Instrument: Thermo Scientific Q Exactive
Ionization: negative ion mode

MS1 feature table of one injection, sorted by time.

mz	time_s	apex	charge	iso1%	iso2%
417.602	164	9.4e5	-	-	-
420.296	164	6.3e5	-	-	-
595.243	164	3.2e5	-	-	-
215.014	164	3.1e5	-	-	-
401.291	164	2.4e5	-	-	-
463.306	164	2.0e5	-	-	-
208.043	164	1.9e5	-	-	-
379.015	164	1.8e5	-	-	-
669.163	164	1.7e5	-	-	-
416.310	164	1.6e5	-	-	-
426.320	164	1.4e5	-	-	-
483.272	165	7.2e5	1	45	-
96.960	165	5.0e5	-	-	-
473.383	165	4.8e5	1	37	-
135.045	165	4.1e5	-	-	-
122.975	165	2.8e5	-	-	-
299.080	165	1.7e5	-	-	-
688.580	165	1.7e5	-	-	-
181.017	165	1.6e5	-	-	-
180.038	165	1.5e5	-	-	-
349.086	165	4.1e5	-	-	-
135.971	165	4.1e5	-	-	-
285.270	165	4.0e5	-	-	-
351.217	165	3.5e5	-	-	-
233.012	165	3.1e5	-	-	-
190.014	165	3.1e5	-	-	-
309.101	165	2.4e5	-	-	-
305.119	165	2.3e5	-	-	-
375.202	165	1.7e5	-	-	-
394.280	165	9.9e5	-	-	-
594.240	165	9.3e5	-	-	-
93.034	165	8.4e5	-	-	-
415.306	165	8.3e5	-	-	-
265.074	165	6.8e5	-	-	-
357.301	165	6.2e5	1	31	-
392.265	165	5.9e5	-	-	-
297.614	165	4.4e5	-	-	-
112.955	165	4.3e5	-	-	-
255.365	165	4.2e5	-	-	-
695.563	165	3.7e5	1	49	-
